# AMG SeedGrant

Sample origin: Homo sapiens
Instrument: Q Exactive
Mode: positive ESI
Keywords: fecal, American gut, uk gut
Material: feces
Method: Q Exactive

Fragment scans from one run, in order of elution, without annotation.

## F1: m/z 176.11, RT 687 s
(82.053, 49), (93.045, 5), (94.040, 6), (94.053, 14), (95.061, 21), (108.068, 8), (120.056, 5), (134.071, 36), (135.079, 100), (136.074, 10), (149.082, 6), (153.090, 3), (161.082, 10)

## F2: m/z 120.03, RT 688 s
(79.030, 82), (80.037, 5), (81.991, 2), (86.119, 2), (92.058, 4), (93.045, 100), (105.070, 14)

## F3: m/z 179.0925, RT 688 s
(95.061, 14), (97.040, 12), (110.071, 3), (111.092, 2), (120.056, 3), (137.082, 100), (138.066, 3), (138.103, 4), (161.082, 3), (162.102, 3), (179.093, 32)

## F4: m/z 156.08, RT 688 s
(97.076, 5), (98.048, 100), (98.097, 5), (110.072, 54), (111.092, 3), (114.066, 15), (115.050, 3), (138.066, 3), (139.074, 98), (139.122, 4), (156.076, 6)

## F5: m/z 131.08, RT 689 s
(78.999, 2), (85.077, 5), (87.004, 4), (88.005, 100), (97.010, 69), (98.048, 2), (106.015, 4), (115.964, 32), (116.972, 8)

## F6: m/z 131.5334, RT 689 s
(78.999, 3), (85.077, 3), (88.005, 100), (97.010, 70), (100.015, 2), (106.015, 4), (115.964, 31), (116.972, 8)

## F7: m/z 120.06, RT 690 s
(79.030, 94), (93.045, 100), (101.940, 2), (105.070, 10), (106.899, 2), (116.973, 2)

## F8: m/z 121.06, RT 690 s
(81.045, 100), (93.070, 3), (106.040, 3), (121.064, 83)

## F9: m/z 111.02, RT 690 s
(78.999, 2), (88.005, 100), (94.065, 3), (97.010, 90), (106.015, 8)

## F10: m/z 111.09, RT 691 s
(88.005, 61), (94.066, 3), (97.010, 58), (106.015, 5), (111.092, 100)

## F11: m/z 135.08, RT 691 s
(82.053, 3), (83.025, 3), (84.032, 11), (93.045, 98), (94.053, 86), (95.061, 4), (108.069, 3), (135.079, 100)

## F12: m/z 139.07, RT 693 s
(97.064, 2), (97.076, 5), (98.048, 100), (98.072, 3), (99.043, 4), (112.051, 2), (113.964, 4), (115.964, 4), (116.972, 16), (122.072, 10), (122.096, 2), (139.074, 12)

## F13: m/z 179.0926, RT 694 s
(95.061, 14), (97.040, 15), (110.071, 2), (111.092, 2), (120.056, 4), (137.082, 100), (138.066, 3), (138.102, 3), (161.082, 2), (162.103, 3), (179.093, 33)

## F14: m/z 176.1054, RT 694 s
(82.053, 38), (93.045, 6), (94.041, 4), (94.053, 10), (95.061, 15), (108.068, 7), (120.056, 6), (134.071, 30), (135.079, 93), (136.074, 7), (149.083, 5), (153.090, 4), (161.082, 7), (176.106, 100)

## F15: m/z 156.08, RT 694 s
(97.076, 3), (98.048, 100), (98.097, 3), (110.072, 52), (111.092, 3), (114.066, 13), (139.074, 96), (139.123, 4), (156.076, 5)

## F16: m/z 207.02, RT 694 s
(115.964, 100), (116.972, 2), (133.975, 27), (137.082, 7), (156.990, 4), (161.082, 4), (165.991, 15), (179.093, 7), (184.002, 30)

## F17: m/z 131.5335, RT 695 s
(78.999, 2), (85.077, 3), (88.005, 100), (97.010, 86), (100.015, 2), (106.015, 6), (115.964, 35), (116.972, 8)

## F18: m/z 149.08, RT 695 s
(81.045, 4), (85.040, 5), (107.061, 8), (108.068, 100), (109.064, 4), (121.028, 8), (122.071, 30), (132.056, 3), (140.082, 10), (149.082, 67)

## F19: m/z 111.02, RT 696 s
(88.005, 100), (94.066, 4), (97.010, 93), (106.015, 4)

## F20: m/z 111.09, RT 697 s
(78.999, 3), (88.005, 85), (94.065, 3), (97.010, 85), (106.015, 7), (111.092, 100)

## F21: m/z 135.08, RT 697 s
(82.053, 2), (83.024, 3), (84.032, 10), (93.045, 100), (94.053, 85), (95.061, 4), (135.079, 97)

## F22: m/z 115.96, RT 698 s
(75.027, 9), (83.050, 9), (83.056, 41), (85.978, 9), (92.948, 100), (93.037, 63), (99.032, 9), (110.959, 10)

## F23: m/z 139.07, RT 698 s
(81.045, 2), (96.081, 3), (97.064, 2), (97.076, 7), (98.048, 100), (98.072, 4), (98.097, 2), (99.043, 5), (112.051, 3), (112.087, 2), (113.964, 4), (115.964, 5), (116.972, 22), (122.071, 15), (122.096, 3), (139.073, 12)

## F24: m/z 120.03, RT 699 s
(79.030, 74), (93.045, 100), (105.070, 5), (116.972, 2)

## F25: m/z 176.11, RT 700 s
(82.053, 57), (93.045, 7), (94.040, 6), (94.053, 14), (95.061, 21), (108.056, 2), (108.068, 8), (120.056, 7), (134.071, 37), (135.079, 100), (136.074, 8), (149.082, 6), (149.094, 3), (161.082, 10)

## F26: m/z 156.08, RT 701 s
(85.040, 3), (97.076, 4), (98.048, 100), (98.097, 4), (110.072, 72), (111.092, 4), (114.066, 17), (115.050, 3), (138.066, 3), (139.074, 94), (139.123, 5), (156.076, 6)

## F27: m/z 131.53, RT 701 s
(78.999, 3), (85.077, 2), (88.005, 100), (97.010, 61), (100.015, 2), (106.015, 3), (115.964, 30), (116.972, 7)

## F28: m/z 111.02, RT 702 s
(88.005, 100), (94.065, 3), (97.010, 86), (106.015, 7)

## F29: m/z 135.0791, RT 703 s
(82.053, 2), (83.024, 3), (84.032, 10), (91.001, 3), (93.045, 100), (94.053, 89), (95.061, 4), (100.006, 3), (107.086, 2), (135.079, 98)

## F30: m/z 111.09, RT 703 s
(78.999, 2), (88.005, 100), (97.010, 90), (106.015, 6), (111.092, 76)

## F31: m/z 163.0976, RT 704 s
(81.045, 59), (82.053, 81), (95.061, 8), (98.072, 6), (121.076, 3), (122.071, 67), (123.079, 100), (136.087, 12), (140.082, 15), (146.071, 6), (163.098, 85)

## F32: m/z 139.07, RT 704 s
(81.045, 2), (97.064, 2), (97.076, 6), (98.048, 100), (98.072, 3), (98.962, 3), (99.043, 3), (112.051, 3), (112.087, 2), (113.964, 5), (115.964, 8), (116.972, 29), (122.071, 12), (139.074, 12)

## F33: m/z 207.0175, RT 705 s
(115.964, 100), (116.973, 4), (133.975, 28), (137.082, 4), (156.991, 5), (161.083, 2), (165.991, 19), (179.093, 5), (184.001, 28), (192.147, 3)

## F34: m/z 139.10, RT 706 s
(81.045, 3), (97.064, 2), (97.076, 4), (98.048, 100), (98.072, 4), (98.962, 2), (99.043, 4), (112.050, 3), (112.087, 2), (113.964, 3), (115.964, 7), (116.972, 25), (122.071, 9), (122.097, 2), (139.098, 12)

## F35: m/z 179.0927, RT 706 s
(95.061, 14), (97.040, 12), (120.056, 2), (137.082, 100), (138.066, 3), (138.102, 4), (161.082, 3), (162.103, 2), (179.093, 31)

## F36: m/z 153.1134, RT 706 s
(85.076, 6), (89.002, 14), (95.061, 13), (98.008, 11), (101.012, 5), (109.076, 2), (110.071, 8), (111.080, 10), (111.092, 21), (112.036, 5), (112.087, 100), (117.960, 4), (135.970, 2), (136.087, 27), (153.113, 37)

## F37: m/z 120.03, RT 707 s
(79.030, 84), (80.037, 3), (88.005, 2), (93.045, 100), (105.070, 5), (116.971, 3)

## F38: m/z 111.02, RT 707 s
(88.005, 100), (97.010, 90), (106.015, 7)

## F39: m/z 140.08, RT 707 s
(98.072, 47), (98.962, 9), (99.056, 44), (116.972, 100), (122.071, 24), (123.055, 3), (123.092, 4), (140.082, 53)

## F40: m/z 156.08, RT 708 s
(97.076, 4), (98.048, 100), (98.097, 5), (110.072, 62), (111.092, 3), (114.066, 13), (139.074, 92), (139.123, 4), (156.077, 4)

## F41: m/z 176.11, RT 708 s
(82.053, 44), (93.045, 7), (94.040, 7), (94.053, 13), (95.061, 17), (96.069, 3), (108.068, 8), (120.056, 4), (134.071, 32), (135.079, 100), (136.074, 9), (149.082, 5), (153.090, 5), (161.082, 6)

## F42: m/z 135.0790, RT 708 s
(81.045, 2), (82.053, 2), (83.025, 3), (84.032, 10), (93.045, 91), (94.053, 77), (95.061, 4), (100.006, 2), (108.069, 2), (109.040, 2), (135.079, 100)

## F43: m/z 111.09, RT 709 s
(88.005, 100), (97.010, 90), (106.015, 8), (111.092, 57)

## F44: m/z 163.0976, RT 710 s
(81.045, 56), (82.053, 75), (95.061, 5), (98.072, 6), (122.071, 53), (123.079, 100), (136.087, 9), (140.082, 20), (146.071, 2), (163.098, 70)

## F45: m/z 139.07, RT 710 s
(97.076, 4), (98.048, 100), (98.962, 2), (99.043, 4), (113.964, 5), (115.964, 8), (116.972, 26), (122.071, 10), (122.096, 3), (139.074, 14)

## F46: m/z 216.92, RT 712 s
(80.948, 100), (90.977, 34)

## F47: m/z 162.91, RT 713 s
(87.045, 32), (119.071, 25), (122.072, 26), (123.080, 32), (153.134, 23), (162.907, 100)

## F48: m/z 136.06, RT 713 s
(91.055, 1), (109.077, 2), (119.036, 1), (136.062, 100)

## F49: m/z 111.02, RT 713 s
(79.000, 2), (88.005, 100), (97.010, 87), (106.015, 7)

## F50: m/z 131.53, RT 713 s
(78.999, 4), (86.097, 3), (87.005, 2), (88.005, 100), (90.904, 3), (97.010, 77), (100.015, 2), (106.015, 4), (115.964, 30), (116.972, 7), (121.966, 3)

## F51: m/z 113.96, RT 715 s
(79.055, 5), (86.060, 3), (90.001, 8), (90.948, 100), (91.001, 95), (96.081, 4), (99.006, 6), (100.006, 75), (108.959, 17), (109.012, 5), (113.964, 33)

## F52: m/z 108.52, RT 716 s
(77.002, 8), (85.007, 27), (86.007, 100), (88.005, 22), (88.953, 3), (94.013, 5), (95.012, 11), (97.010, 15)

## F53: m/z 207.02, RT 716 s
(115.964, 100), (116.972, 4), (133.975, 32), (156.990, 5), (165.991, 17), (184.001, 30)

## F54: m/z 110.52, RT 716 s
(77.999, 2), (78.999, 2), (87.005, 43), (88.005, 100), (96.010, 7), (97.010, 82), (106.015, 6)

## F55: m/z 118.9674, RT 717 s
(76.934, 9), (77.934, 15), (85.007, 100), (85.946, 5), (89.002, 6), (91.055, 9), (94.013, 14), (94.944, 4), (95.944, 6), (97.016, 3), (98.007, 4), (103.956, 3), (105.015, 5), (115.965, 2), (118.968, 45)

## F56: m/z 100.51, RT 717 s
(76.934, 4), (86.942, 3), (88.005, 5), (89.002, 100), (97.010, 4), (98.008, 91)

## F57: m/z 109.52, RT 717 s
(77.999, 10), (86.007, 5), (87.004, 100), (90.948, 3), (96.010, 7)

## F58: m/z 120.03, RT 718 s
(78.931, 100), (86.007, 2), (88.005, 65), (96.942, 37), (97.010, 53), (106.015, 3), (113.964, 4), (114.952, 3), (115.964, 17), (116.972, 3), (117.959, 3)

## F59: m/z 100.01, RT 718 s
(76.934, 4), (84.946, 3), (86.941, 3), (88.005, 100), (89.002, 76), (97.010, 88), (98.008, 70)

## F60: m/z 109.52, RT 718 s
(77.999, 5), (86.007, 7), (87.005, 100), (90.948, 3), (96.010, 16)

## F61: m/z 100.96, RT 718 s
(76.933, 5), (86.942, 3), (89.002, 100), (90.001, 6), (98.008, 86), (99.006, 6), (100.957, 2)

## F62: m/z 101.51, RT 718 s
(78.931, 3), (79.018, 35), (80.996, 2), (88.024, 23), (88.939, 2), (89.002, 11), (90.001, 100), (98.008, 8), (99.006, 71)

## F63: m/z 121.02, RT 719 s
(88.005, 5), (89.003, 100), (91.965, 5), (93.071, 10), (98.008, 99), (107.013, 7), (114.980, 11), (116.973, 6), (117.960, 39)
